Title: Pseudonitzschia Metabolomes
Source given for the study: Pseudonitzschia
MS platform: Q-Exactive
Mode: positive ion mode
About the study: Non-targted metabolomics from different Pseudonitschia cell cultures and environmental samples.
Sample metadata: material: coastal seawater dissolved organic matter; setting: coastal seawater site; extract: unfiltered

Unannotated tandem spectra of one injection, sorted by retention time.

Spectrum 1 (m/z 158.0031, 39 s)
|mass/charge|Rel. Int.|
|---|---|
|78.997|0.09|
|97.008|0.48|
|106.992|0.48|
|120.024|0.01|
|125.002|1.00|
|130.008|0.01|
|148.018|0.02|
|158.003|0.02|

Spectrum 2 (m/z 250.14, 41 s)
|mass/charge|Rel. Int.|
|---|---|
|178.972|0.10|
|194.966|0.55|
|198.933|0.14|
|204.103|0.12|
|208.955|0.44|
|208.982|0.35|
|216.944|0.08|
|226.927|1.00|
|226.963|0.10|
|226.992|0.08|
|232.097|0.17|
|232.134|0.18|
|244.936|0.31|
|247.959|0.27|

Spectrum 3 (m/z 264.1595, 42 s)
|mass/charge|Rel. Int.|
|---|---|
|178.971|0.15|
|192.003|0.02|
|194.966|0.05|
|196.097|0.10|
|208.982|0.03|
|222.935|0.03|
|222.961|1.00|
|235.993|0.05|
|240.899|0.03|
|240.972|0.25|
|247.959|0.06|
|254.003|0.03|
|256.964|0.07|
|264.160|0.96|

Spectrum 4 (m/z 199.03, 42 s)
|mass/charge|Rel. Int.|
|---|---|
|78.997|0.04|
|97.008|0.18|
|106.992|0.42|
|125.003|1.00|
|130.008|0.01|
|148.019|0.02|
|158.003|0.41|
|166.971|0.01|
|176.014|0.26|
|180.987|0.01|
|184.937|0.03|

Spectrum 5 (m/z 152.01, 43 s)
|mass/charge|Rel. Int.|
|---|---|
|78.997|0.08|
|92.900|0.08|
|93.013|0.05|
|97.008|0.45|
|102.013|0.06|
|111.023|0.49|
|114.974|0.04|
|119.979|0.02|
|120.024|0.62|
|128.989|0.54|
|133.927|0.03|
|134.039|0.17|
|137.990|1.00|
|138.034|0.29|

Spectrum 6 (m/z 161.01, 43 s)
|mass/charge|Rel. Int.|
|---|---|
|78.997|0.05|
|97.008|0.24|
|102.013|0.04|
|119.979|0.02|
|120.024|0.47|
|137.990|1.00|
|138.034|0.73|
|161.006|0.03|

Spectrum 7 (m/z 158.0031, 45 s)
|mass/charge|Rel. Int.|
|---|---|
|78.997|0.17|
|97.008|0.45|
|106.992|0.64|
|125.002|1.00|
|148.019|0.01|
|158.003|0.02|

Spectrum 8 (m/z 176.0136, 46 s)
|mass/charge|Rel. Int.|
|---|---|
|78.997|0.05|
|97.008|0.28|
|106.992|0.43|
|120.024|0.01|
|125.002|1.00|
|130.008|0.02|
|148.018|0.04|
|158.003|0.23|
|166.029|0.01|
|176.013|0.13|

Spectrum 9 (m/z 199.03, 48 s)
|mass/charge|Rel. Int.|
|---|---|
|78.997|0.03|
|97.008|0.19|
|106.992|0.39|
|125.003|1.00|
|130.008|0.01|
|148.019|0.02|
|158.003|0.41|
|168.975|0.04|
|174.985|0.03|
|175.984|0.01|
|176.014|0.27|
|184.969|0.07|
|188.973|0.02|

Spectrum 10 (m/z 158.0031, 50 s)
|mass/charge|Rel. Int.|
|---|---|
|78.997|0.16|
|97.008|0.45|
|106.992|0.63|
|125.002|1.00|
|158.003|0.02|

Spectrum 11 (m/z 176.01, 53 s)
|mass/charge|Rel. Int.|
|---|---|
|78.997|0.06|
|97.008|0.29|
|106.992|0.45|
|120.024|0.01|
|125.002|1.00|
|130.008|0.02|
|148.018|0.04|
|158.003|0.24|
|166.029|0.01|
|176.013|0.12|

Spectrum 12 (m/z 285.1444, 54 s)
|mass/charge|Rel. Int.|
|---|---|
|195.113|0.02|
|197.092|0.16|
|224.116|0.05|
|225.124|0.06|
|226.132|0.05|
|239.103|0.09|
|239.139|0.06|
|241.082|0.02|
|247.959|0.04|
|252.111|0.10|
|256.964|0.03|
|270.121|0.16|
|270.961|0.03|
|285.145|1.00|

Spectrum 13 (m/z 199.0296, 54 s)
|mass/charge|Rel. Int.|
|---|---|
|78.997|0.04|
|97.008|0.20|
|106.992|0.40|
|125.003|1.00|
|130.008|0.01|
|148.019|0.02|
|158.003|0.42|
|176.014|0.27|

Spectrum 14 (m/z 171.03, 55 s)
|mass/charge|Rel. Int.|
|---|---|
|78.997|0.10|
|89.071|0.01|
|97.008|0.83|
|102.013|0.03|
|120.024|0.47|
|121.950|0.01|
|126.956|0.03|
|130.008|0.57|
|133.008|0.02|
|144.966|0.03|
|147.023|0.13|
|147.945|0.02|
|148.019|1.00|
|161.039|0.04|

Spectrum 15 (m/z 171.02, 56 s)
|mass/charge|Rel. Int.|
|---|---|
|78.997|0.10|
|97.008|0.80|
|102.013|0.03|
|120.024|0.47|
|126.956|0.03|
|130.008|0.58|
|133.008|0.07|
|135.023|0.02|
|144.966|0.02|
|147.023|0.12|
|147.945|0.02|
|148.019|1.00|
|161.039|0.03|
|171.023|0.11|

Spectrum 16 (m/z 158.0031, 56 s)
|mass/charge|Rel. Int.|
|---|---|
|78.997|0.17|
|97.008|0.46|
|106.992|0.67|
|125.002|1.00|
|130.008|0.01|
|148.018|0.01|
|158.003|0.02|

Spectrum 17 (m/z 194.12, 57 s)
|mass/charge|Rel. Int.|
|---|---|
|86.097|0.16|
|107.049|0.04|
|116.071|0.02|
|125.003|0.01|
|135.044|0.51|
|142.098|0.02|
|142.978|0.01|
|148.019|0.02|
|158.093|0.03|
|166.029|0.03|
|170.973|0.01|
|175.119|0.12|
|176.014|0.02|
|194.118|1.00|

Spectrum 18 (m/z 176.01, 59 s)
|mass/charge|Rel. Int.|
|---|---|
|78.997|0.05|
|97.008|0.27|
|106.992|0.43|
|120.024|0.01|
|125.002|1.00|
|130.008|0.02|
|148.018|0.04|
|158.003|0.23|
|166.029|0.01|
|176.013|0.12|

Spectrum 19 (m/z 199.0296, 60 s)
|mass/charge|Rel. Int.|
|---|---|
|78.997|0.04|
|97.008|0.19|
|106.992|0.41|
|125.003|1.00|
|130.008|0.01|
|148.019|0.02|
|158.003|0.44|
|176.014|0.29|

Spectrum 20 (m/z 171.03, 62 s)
|mass/charge|Rel. Int.|
|---|---|
|78.997|0.10|
|89.071|0.01|
|97.008|0.81|
|102.013|0.03|
|120.024|0.47|
|130.008|0.57|
|147.946|0.01|
|148.019|1.00|

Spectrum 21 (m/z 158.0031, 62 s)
|mass/charge|Rel. Int.|
|---|---|
|78.997|0.17|
|97.008|0.47|
|106.992|0.65|
|125.002|1.00|
|158.003|0.02|

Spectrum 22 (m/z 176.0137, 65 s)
|mass/charge|Rel. Int.|
|---|---|
|78.997|0.05|
|97.008|0.27|
|106.992|0.43|
|120.024|0.01|
|125.002|1.00|
|130.008|0.02|
|148.018|0.04|
|158.003|0.23|
|166.029|0.01|
|176.013|0.12|

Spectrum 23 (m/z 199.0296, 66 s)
|mass/charge|Rel. Int.|
|---|---|
|78.997|0.04|
|97.008|0.19|
|106.992|0.41|
|125.003|1.00|
|130.008|0.01|
|148.019|0.02|
|158.003|0.43|
|176.014|0.28|
|188.973|0.01|

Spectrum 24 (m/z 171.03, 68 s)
|mass/charge|Rel. Int.|
|---|---|
|78.997|0.10|
|89.071|0.01|
|97.008|0.80|
|102.013|0.03|
|120.024|0.46|
|130.008|0.56|
|147.946|0.01|
|148.019|1.00|

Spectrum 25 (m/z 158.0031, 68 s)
|mass/charge|Rel. Int.|
|---|---|
|78.997|0.16|
|97.008|0.46|
|106.992|0.63|
|125.002|1.00|
|130.008|0.01|
|148.018|0.01|
|158.003|0.02|

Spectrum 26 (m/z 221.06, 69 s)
|mass/charge|Rel. Int.|
|---|---|
|97.008|0.20|
|106.992|0.39|
|125.003|0.94|
|134.987|0.40|
|152.998|1.00|
|174.985|0.36|
|179.990|0.07|
|184.982|0.09|
|193.029|0.04|
|198.001|0.13|
|198.979|0.12|
|203.972|0.14|
|215.981|0.04|
|221.060|0.04|

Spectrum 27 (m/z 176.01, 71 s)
|mass/charge|Rel. Int.|
|---|---|
|78.997|0.05|
|97.008|0.26|
|106.992|0.42|
|120.024|0.01|
|125.002|1.00|
|130.008|0.02|
|148.018|0.04|
|158.003|0.23|
|166.029|0.01|
|176.013|0.13|

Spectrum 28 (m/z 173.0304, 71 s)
|mass/charge|Rel. Int.|
|---|---|
|90.903|0.05|
|97.008|0.04|
|99.003|0.11|
|104.009|0.02|
|122.019|0.66|
|128.951|0.02|
|131.930|0.03|
|132.004|0.20|
|145.035|0.01|
|146.961|0.01|
|149.941|0.13|
|150.014|1.00|
|167.952|0.01|
|173.030|0.01|

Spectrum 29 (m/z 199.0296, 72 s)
|mass/charge|Rel. Int.|
|---|---|
|78.997|0.04|
|97.008|0.19|
|106.992|0.40|
|125.003|1.00|
|130.008|0.01|
|148.019|0.02|
|158.003|0.43|
|176.014|0.27|
|188.973|0.01|

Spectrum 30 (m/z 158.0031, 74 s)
|mass/charge|Rel. Int.|
|---|---|
|78.997|0.14|
|97.008|0.44|
|106.992|0.60|
|125.002|1.00|
|148.018|0.01|
|158.003|0.02|

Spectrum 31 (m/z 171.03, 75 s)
|mass/charge|Rel. Int.|
|---|---|
|78.997|0.10|
|89.071|0.02|
|97.008|0.78|
|102.013|0.03|
|120.024|0.44|
|130.008|0.56|
|148.019|1.00|

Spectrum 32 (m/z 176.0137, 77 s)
|mass/charge|Rel. Int.|
|---|---|
|78.997|0.05|
|97.008|0.27|
|106.992|0.42|
|120.024|0.01|
|125.002|1.00|
|130.008|0.02|
|148.019|0.04|
|158.003|0.24|
|166.029|0.01|
|176.013|0.14|

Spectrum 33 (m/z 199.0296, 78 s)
|mass/charge|Rel. Int.|
|---|---|
|78.997|0.04|
|97.008|0.19|
|106.992|0.40|
|125.003|1.00|
|130.008|0.01|
|148.019|0.02|
|158.003|0.44|
|175.985|0.01|
|176.014|0.29|
|188.973|0.01|

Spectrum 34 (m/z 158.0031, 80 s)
|mass/charge|Rel. Int.|
|---|---|
|78.997|0.14|
|97.008|0.44|
|106.992|0.60|
|125.002|1.00|
|130.008|0.01|
|148.018|0.01|
|158.003|0.02|

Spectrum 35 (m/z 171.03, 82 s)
|mass/charge|Rel. Int.|
|---|---|
|78.997|0.09|
|89.071|0.02|
|97.008|0.77|
|102.013|0.03|
|120.024|0.45|
|130.008|0.55|
|148.019|1.00|

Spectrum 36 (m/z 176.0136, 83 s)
|mass/charge|Rel. Int.|
|---|---|
|78.997|0.05|
|97.008|0.27|
|106.992|0.42|
|120.024|0.01|
|125.003|1.00|
|130.008|0.02|
|148.019|0.04|
|158.003|0.23|
|166.029|0.01|
|176.013|0.13|

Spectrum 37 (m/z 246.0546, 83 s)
|mass/charge|Rel. Int.|
|---|---|
|94.029|0.02|
|95.061|0.18|
|97.076|0.05|
|109.076|0.03|
|111.055|0.13|
|135.079|0.03|
|138.103|0.28|
|152.082|0.05|
|159.022|0.02|
|200.049|0.54|
|218.060|0.04|
|222.933|0.06|
|222.961|0.04|
|246.055|1.00|

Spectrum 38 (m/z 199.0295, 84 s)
|mass/charge|Rel. Int.|
|---|---|
|78.997|0.03|
|97.008|0.18|
|106.992|0.40|
|125.003|1.00|
|130.008|0.01|
|148.019|0.02|
|158.003|0.43|
|175.985|0.01|
|176.014|0.28|
|188.973|0.02|

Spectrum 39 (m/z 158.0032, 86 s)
|mass/charge|Rel. Int.|
|---|---|
|78.997|0.13|
|97.008|0.43|
|106.992|0.58|
|125.002|1.00|
|148.018|0.01|
|158.003|0.02|

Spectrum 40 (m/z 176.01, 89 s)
|mass/charge|Rel. Int.|
|---|---|
|78.997|0.05|
|97.008|0.27|
|106.992|0.42|
|120.024|0.01|
|125.002|1.00|
|130.008|0.02|
|148.019|0.04|
|158.003|0.24|
|166.029|0.01|
|176.013|0.14|

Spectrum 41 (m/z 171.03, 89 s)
|mass/charge|Rel. Int.|
|---|---|
|78.997|0.10|
|89.071|0.02|
|97.008|0.80|
|102.013|0.03|
|120.024|0.45|
|130.008|0.56|
|147.945|0.01|
|148.019|1.00|

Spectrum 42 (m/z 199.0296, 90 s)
|mass/charge|Rel. Int.|
|---|---|
|78.997|0.04|
|97.008|0.18|
|106.992|0.39|
|125.003|1.00|
|130.008|0.01|
|148.019|0.02|
|158.003|0.43|
|175.985|0.01|
|176.014|0.30|
|188.973|0.02|

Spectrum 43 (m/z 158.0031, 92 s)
|mass/charge|Rel. Int.|
|---|---|
|78.997|0.15|
|97.008|0.46|
|106.992|0.60|
|125.002|1.00|
|130.008|0.01|
|148.018|0.01|
|158.003|0.02|

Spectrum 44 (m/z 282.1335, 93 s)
|mass/charge|Rel. Int.|
|---|---|
|149.096|0.08|
|151.076|0.08|
|152.107|0.07|
|160.076|0.03|
|178.087|0.15|
|191.107|0.07|
|194.118|0.11|
|222.112|0.03|
|222.962|0.04|
|224.092|0.14|
|235.993|0.04|
|236.128|0.30|
|240.123|0.06|
|282.134|1.00|

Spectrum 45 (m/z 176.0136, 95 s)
|mass/charge|Rel. Int.|
|---|---|
|78.997|0.05|
|97.008|0.27|
|106.992|0.42|
|120.024|0.01|
|125.002|1.00|
|130.008|0.02|
|148.018|0.04|
|158.003|0.24|
|166.029|0.01|
|176.013|0.14|

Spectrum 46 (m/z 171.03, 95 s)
|mass/charge|Rel. Int.|
|---|---|
|78.997|0.09|
|89.071|0.02|
|97.008|0.74|
|102.013|0.03|
|120.024|0.43|
|130.008|0.55|
|148.019|1.00|

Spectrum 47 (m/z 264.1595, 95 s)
|mass/charge|Rel. Int.|
|---|---|
|178.971|0.14|
|181.146|0.03|
|192.003|0.03|
|194.966|0.02|
|196.097|0.15|
|222.961|0.87|
|233.962|0.03|
|235.993|0.07|
|240.972|0.23|
|247.959|0.10|
|254.003|0.04|
|256.964|0.11|
|261.956|0.04|
|264.160|1.00|

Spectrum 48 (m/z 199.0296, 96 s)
|mass/charge|Rel. Int.|
|---|---|
|78.997|0.04|
|97.008|0.18|
|106.992|0.41|
|125.003|1.00|
|130.008|0.01|
|148.019|0.02|
|158.003|0.44|
|175.985|0.01|
|176.014|0.28|
|188.973|0.02|

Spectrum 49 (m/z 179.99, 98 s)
|mass/charge|Rel. Int.|
|---|---|
|88.076|0.01|
|91.054|0.05|
|121.065|0.02|
|134.097|0.03|
|148.076|0.04|
|152.071|0.01|
|156.975|0.06|
|156.987|0.24|
|162.091|0.02|
|174.985|1.00|

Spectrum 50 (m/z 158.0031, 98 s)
|mass/charge|Rel. Int.|
|---|---|
|78.997|0.15|
|97.008|0.46|
|106.992|0.59|
|125.002|1.00|
|130.008|0.01|
|148.018|0.01|
|158.003|0.02|

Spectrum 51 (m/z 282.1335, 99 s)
|mass/charge|Rel. Int.|
|---|---|
|132.081|0.03|
|149.096|0.09|
|151.076|0.09|
|160.076|0.04|
|176.107|0.02|
|178.087|0.15|
|191.107|0.05|
|194.118|0.10|
|222.113|0.03|
|224.092|0.14|
|236.128|0.30|
|240.123|0.05|
|264.121|0.03|
|282.134|1.00|

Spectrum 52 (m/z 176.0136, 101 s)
|mass/charge|Rel. Int.|
|---|---|
|78.997|0.05|
|97.008|0.27|
|106.992|0.42|
|120.024|0.01|
|125.002|1.00|
|130.008|0.02|
|148.018|0.04|
|158.003|0.23|
|166.029|0.01|
|176.013|0.14|

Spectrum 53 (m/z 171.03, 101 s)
|mass/charge|Rel. Int.|
|---|---|
|78.997|0.09|
|89.071|0.02|
|97.008|0.79|
|102.013|0.03|
|120.024|0.45|
|130.008|0.57|
|148.019|1.00|

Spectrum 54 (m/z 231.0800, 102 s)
|mass/charge|Rel. Int.|
|---|---|
|84.081|0.02|
|86.096|0.01|
|109.076|0.16|
|111.092|0.05|
|155.082|0.01|
|156.090|0.11|
|157.080|0.21|
|166.971|0.02|
|184.982|0.01|
|185.074|0.01|
|189.034|0.01|
|203.050|0.01|
|212.932|0.02|
|231.081|1.00|

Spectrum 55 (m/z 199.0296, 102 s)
|mass/charge|Rel. Int.|
|---|---|
|78.997|0.04|
|97.008|0.18|
|106.992|0.40|
|125.003|1.00|
|130.008|0.01|
|148.019|0.02|
|158.003|0.44|
|175.985|0.01|
|176.014|0.29|
|188.973|0.02|

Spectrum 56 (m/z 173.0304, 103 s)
|mass/charge|Rel. Int.|
|---|---|
|90.903|0.02|
|97.008|0.03|
|99.003|0.11|
|104.009|0.01|
|122.019|0.65|
|131.930|0.02|
|132.004|0.20|
|149.941|0.07|
|150.014|1.00|
|173.029|0.02|

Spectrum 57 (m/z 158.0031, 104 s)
|mass/charge|Rel. Int.|
|---|---|
|78.997|0.12|
|97.008|0.44|
|106.992|0.56|
|125.002|1.00|
|148.018|0.01|
|158.003|0.02|

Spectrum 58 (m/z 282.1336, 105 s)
|mass/charge|Rel. Int.|
|---|---|
|132.081|0.02|
|149.096|0.08|
|151.076|0.09|
|160.076|0.04|
|178.086|0.15|
|191.107|0.06|
|194.118|0.11|
|218.118|0.03|
|222.113|0.03|
|224.092|0.13|
|236.128|0.31|
|240.123|0.07|
|264.123|0.02|
|282.134|1.00|

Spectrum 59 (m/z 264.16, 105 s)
|mass/charge|Rel. Int.|
|---|---|
|178.971|0.14|
|181.146|0.03|
|192.003|0.03|
|194.966|0.03|
|196.097|0.14|
|222.962|0.95|
|235.993|0.06|
|240.972|0.24|
|246.112|0.02|
|247.959|0.08|
|254.004|0.04|
|256.964|0.08|
|261.957|0.03|
|264.160|1.00|

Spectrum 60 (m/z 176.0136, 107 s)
|mass/charge|Rel. Int.|
|---|---|
|78.997|0.05|
|97.008|0.27|
|106.992|0.41|
|120.024|0.01|
|125.003|1.00|
|130.008|0.02|
|148.019|0.04|
|158.003|0.23|
|166.029|0.01|
|176.013|0.14|
